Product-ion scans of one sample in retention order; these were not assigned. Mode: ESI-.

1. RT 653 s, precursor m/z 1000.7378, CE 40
279.233	100
1000.738	61
78.958	15
301.001	11
152.996	5
311.908	2
415.234	2
389.328	2
657.013	2
542.732	2
464.458	2

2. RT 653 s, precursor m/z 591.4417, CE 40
591.443	100
133.028	30
112.985	22
214.090	21
576.418	17
248.961	8
250.964	7
300.977	5
114.989	4
105.033	4
177.019	3
214.066	3
318.954	3
180.973	3
311.224	3
316.949	3
279.235	3
160.016	2
175.041	2
159.188	2
152.994	2
262.169	2

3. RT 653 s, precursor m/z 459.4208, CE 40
459.421	100
417.410	4
51.046	4
300.983	3
81.034	2
152.996	1
78.958	1
51.049	1
323.225	1
122.037	1
112.986	1
255.235	1

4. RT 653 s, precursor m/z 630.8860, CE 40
300.972	100
301.016	55
564.121	22
97.986	21
95.044	19
358.943	19
139.181	18

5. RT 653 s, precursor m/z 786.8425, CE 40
301.005	100
711.921	47
663.841	26
417.738	24
642.044	23
78.994	23
726.563	23
302.774	21
67.002	21

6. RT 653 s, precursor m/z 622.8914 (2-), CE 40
300.970	100
301.014	93
711.217	60
255.233	44
468.801	39
783.471	38
173.264	34
691.535	30
113.704	30
612.152	29
110.242	28
178.777	26

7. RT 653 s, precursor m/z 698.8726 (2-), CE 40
374.291	100
118.050	74
130.050	62
267.234	40
300.976	36
100.038	24
255.232	19
152.995	14
280.235	13
253.215	11
301.017	10
225.222	10
281.239	9
279.232	9
116.034	8
710.870	8
702.863	7
710.985	7
222.010	7
1340.306	7
195.460	7
134.515	7

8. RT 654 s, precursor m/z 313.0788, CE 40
91.021	100
74.990	24
300.970	18
301.011	14
264.990	7
93.001	7
267.273	6
272.998	5
139.846	4
112.041	4

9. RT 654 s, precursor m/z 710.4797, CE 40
279.237	100
710.489	71
301.018	67
300.965	64
152.998	56
273.842	35
55.048	33
67.072	31
73.029	31
186.786	29

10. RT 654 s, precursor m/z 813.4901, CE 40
300.989	100
709.387	25
255.237	17
190.922	13
329.794	12

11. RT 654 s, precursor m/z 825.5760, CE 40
213.975	100
279.232	40
281.248	30
300.975	21
301.017	10

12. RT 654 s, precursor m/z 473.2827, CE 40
473.282	100
205.159	13
457.260	5
300.976	5
301.017	3
112.985	2
157.955	2
412.483	2
79.029	1
75.901	1
80.092	1

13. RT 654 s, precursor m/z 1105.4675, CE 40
301.013	100
300.969	90
833.527	53
710.943	51
228.167	22
262.996	20
243.810	20

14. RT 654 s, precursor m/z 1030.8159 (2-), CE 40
215.133	100
215.106	94
300.986	54
623.462	19
339.488	18
176.418	17

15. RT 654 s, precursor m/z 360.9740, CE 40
157.011	100
89.023	95
216.155	66
112.985	19
293.184	12
300.979	11
225.000	9
321.001	8
254.902	8

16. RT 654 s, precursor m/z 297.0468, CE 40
213.857	100
297.047	100
149.008	47
264.988	21
160.977	21
256.988	20
102.957	16
92.928	16
213.882	14
228.991	10
132.982	10
276.991	10
248.997	8
281.017	8
157.205	7
59.088	6

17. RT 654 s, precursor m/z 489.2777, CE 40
283.111	100
213.852	19
148.957	10
213.887	6
300.977	5
284.935	4
213.922	4
216.947	4
213.811	3
267.082	3
283.077	3
415.020	3
120.962	3
471.371	3

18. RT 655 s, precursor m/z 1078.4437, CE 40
300.999	100
279.236	27
710.482	24
112.985	20
738.514	18
341.764	16
204.940	15
225.005	15
304.914	15

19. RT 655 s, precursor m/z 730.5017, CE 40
217.925	100
255.236	79
217.898	61
271.231	55
300.986	53
152.996	47
78.958	34
714.035	30
157.095	27
676.137	24
209.065	22

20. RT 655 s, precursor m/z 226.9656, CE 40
158.978	100
130.982	74
114.987	17
206.989	12
102.988	10
178.994	9
142.993	9
162.998	6
86.993	6
92.995	5
181.073	5
70.998	5
159.007	4
139.001	3
128.995	3
140.997	3
159.102	3
154.905	3

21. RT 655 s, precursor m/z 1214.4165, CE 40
300.977	100
301.017	81
279.231	55
949.472	50
672.862	49
599.676	48
490.461	44
263.051	44
272.839	43

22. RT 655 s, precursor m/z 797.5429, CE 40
300.983	100
62.549	23
62.552	23
710.540	22
710.406	20
219.303	14
132.315	12
450.595	12
71.272	11
179.275	11
111.678	11
81.475	10

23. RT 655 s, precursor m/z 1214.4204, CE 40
300.996	100
711.330	27
112.985	20
523.170	19
360.018	17
146.993	16
309.113	15

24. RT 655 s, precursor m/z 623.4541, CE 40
301.008	100
255.233	96
623.462	62
267.200	58
300.966	42
293.179	38
263.190	17

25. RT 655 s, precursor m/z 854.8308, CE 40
300.988	100
176.938	26
569.207	26
476.713	23
440.837	23
151.012	23
281.798	22

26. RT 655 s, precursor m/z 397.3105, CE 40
397.311	100
192.928	12
90.933	12
301.009	11
146.924	10
300.967	7
135.045	6
260.918	4
102.933	3
148.939	3
165.980	3
130.947	3
132.821	3
75.080	3
194.989	2
226.086	2

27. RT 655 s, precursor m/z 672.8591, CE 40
300.978	100
78.958	81
255.233	68
256.239	49
152.997	42
301.021	32
392.229	22
280.241	22
391.231	21
96.969	18
279.236	17
231.091	16
322.245	15
168.145	15
223.209	14
105.076	13

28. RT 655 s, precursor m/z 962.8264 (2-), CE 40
300.997	100
221.663	45
221.642	37
279.235	31
746.765	28
1690.844	27
185.335	22
377.376	22
1236.905	22
366.118	22
630.736	21
300.936	21
154.747	20
210.659	20
340.177	20
137.720	19

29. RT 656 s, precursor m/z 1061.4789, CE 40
300.971	100
301.015	80
709.970	55
290.817	27
637.708	25
663.150	24
103.095	21

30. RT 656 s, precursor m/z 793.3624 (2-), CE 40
112.985	100
301.008	81
248.960	52
300.965	41
316.948	33
384.934	25
452.923	23
710.478	22
710.362	17
180.972	16
1467.136	15

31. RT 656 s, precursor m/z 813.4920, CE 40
300.999	100
710.027	39
255.235	19
734.095	18
98.091	13

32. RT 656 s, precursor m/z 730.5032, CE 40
216.241	100
216.215	73
300.993	53
255.237	51
271.232	49
152.996	40
78.958	21
329.812	21
590.355	18
285.141	18
105.908	17
63.950	15

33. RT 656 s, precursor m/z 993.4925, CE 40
300.984	100
711.876	28
253.891	9
782.608	9
146.176	9

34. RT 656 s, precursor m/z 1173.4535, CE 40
300.977	100
301.018	54
858.957	30
609.493	26
240.268	22

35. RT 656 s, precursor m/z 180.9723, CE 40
112.984	100
149.009	3
101.024	2
89.024	2
71.013	1

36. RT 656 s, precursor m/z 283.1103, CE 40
283.111	100
267.080	11
268.091	3
216.990	2
242.987	1
233.983	1
249.297	1
235.001	1
140.079	1
53.959	1

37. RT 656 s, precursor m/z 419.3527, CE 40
419.354	100
136.052	20
300.976	19
123.046	13
283.260	8
301.017	7
151.077	6
104.953	3
65.923	3

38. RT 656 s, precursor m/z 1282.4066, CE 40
216.206	100
216.180	52
300.987	49
107.918	14

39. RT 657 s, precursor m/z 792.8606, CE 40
300.968	100
301.012	99
710.694	64
112.985	44
197.224	26
83.968	21
439.090	21
192.237	21

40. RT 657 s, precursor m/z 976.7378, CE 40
279.233	100
976.739	79
255.232	33
300.995	29
78.958	23
710.255	7
710.133	6
276.289	4
152.997	4
519.880	4
299.019	3
208.050	3
74.883	3
78.963	3
99.909	3

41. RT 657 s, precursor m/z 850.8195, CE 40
300.994	100
710.432	23
112.844	16
165.960	13

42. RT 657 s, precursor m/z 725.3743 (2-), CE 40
112.985	100
214.640	73
316.949	41
214.614	40
248.961	30
384.934	21
301.012	19
180.972	18
300.971	16
452.931	11
162.049	9
212.088	9
1049.595	9
273.635	8
161.370	8
236.949	8
532.638	8
105.778	8
318.350	8
308.369	8

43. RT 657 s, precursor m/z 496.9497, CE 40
300.986	100
157.011	87
89.023	78
292.991	35
112.985	32
225.001	21
317.125	19
301.285	16
59.052	15
66.064	15
338.164	15

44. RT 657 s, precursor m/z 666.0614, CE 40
300.986	100
666.068	54
157.939	20
469.378	19
103.055	17
191.180	17

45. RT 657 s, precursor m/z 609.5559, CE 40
301.000	100
137.122	19
285.995	19
58.060	16
78.064	16
66.937	15

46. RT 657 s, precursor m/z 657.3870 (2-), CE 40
112.984	100
248.960	42
316.948	34
300.996	19
384.934	15
221.644	14
180.972	12
221.666	11
1165.508	7
427.380	7
676.228	6
163.697	6
438.251	6
221.621	6
113.157	6
410.818	6
457.980	6

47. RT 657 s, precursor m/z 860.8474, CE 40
300.982	100
709.882	29
62.520	21
351.083	17
162.486	16
61.574	14
71.703	13

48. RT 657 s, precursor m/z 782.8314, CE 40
300.994	100
710.655	23
710.789	17
439.073	12
415.168	11
140.830	10
142.175	10

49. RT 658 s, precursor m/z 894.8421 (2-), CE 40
300.987	100
711.057	29
835.590	11
270.115	9
171.991	9
183.297	9

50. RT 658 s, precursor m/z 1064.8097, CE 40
300.990	100
527.278	22
1011.551	22
711.046	21
168.936	20
182.067	19
296.793	18
421.832	17
204.858	17
240.961	16

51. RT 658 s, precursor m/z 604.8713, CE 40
301.002	100
62.510	42
522.054	18
266.239	17
211.594	16
101.422	15
179.247	14
76.689	13

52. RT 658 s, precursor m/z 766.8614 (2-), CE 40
279.233	100
300.979	39
221.651	20
910.960	17
280.237	16
301.042	14
243.561	12
221.672	11
486.442	11
709.911	11
297.470	10
208.431	10
198.315	10
320.760	9

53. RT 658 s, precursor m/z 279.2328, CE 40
279.233	100
214.176	6
238.998	1
214.202	1
190.995	1
259.000	1
218.990	1

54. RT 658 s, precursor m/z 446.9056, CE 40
174.955	100
242.943	51
146.960	43
300.994	13
310.936	7
118.966	4
225.010	3
322.749	2
82.093	2
52.039	2

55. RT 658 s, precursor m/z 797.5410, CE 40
301.001	100
711.033	17
254.728	15
159.173	14

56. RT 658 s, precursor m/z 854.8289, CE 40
214.095	100
300.987	28
514.192	8
661.230	7
849.755	7
176.219	7
286.197	6
161.119	6

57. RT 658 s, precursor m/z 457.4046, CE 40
457.405	100
301.013	39
300.969	37
83.011	5

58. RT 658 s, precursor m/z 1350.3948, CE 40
300.994	100
710.151	20
1113.701	17
281.997	16
548.782	15
212.953	14

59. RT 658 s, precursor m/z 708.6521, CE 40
300.973	100
708.660	77
301.033	57
512.205	41
153.954	37

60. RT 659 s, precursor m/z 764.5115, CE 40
300.999	100
279.236	24
277.219	20
208.787	18
363.414	17
711.025	17
376.032	16
81.031	15
236.194	15
58.011	14
78.959	13

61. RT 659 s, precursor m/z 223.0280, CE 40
223.028	100
74.990	9
149.009	7
206.996	4
93.000	2
112.986	1
116.996	1
182.989	1
110.975	1
202.994	1

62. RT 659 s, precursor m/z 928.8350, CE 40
300.977	100
655.454	30
116.106	27
457.316	26
109.890	25

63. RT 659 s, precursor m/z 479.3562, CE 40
479.357	100
301.007	16
206.900	10
351.203	7
274.887	6
337.185	6
300.965	5
342.878	4
441.840	3
102.995	3
159.150	3

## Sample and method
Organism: Triticum aestivum
Acquired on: Thermo Q Exactive HF-X Orbitrap
Study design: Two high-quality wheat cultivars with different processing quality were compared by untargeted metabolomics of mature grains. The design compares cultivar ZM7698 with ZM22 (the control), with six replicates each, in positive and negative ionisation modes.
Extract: 80% methanol
Method: negative polarity, C18
Material: grain
Strain: Zhoumai 22
Sample: cultivar: ZM22
Study: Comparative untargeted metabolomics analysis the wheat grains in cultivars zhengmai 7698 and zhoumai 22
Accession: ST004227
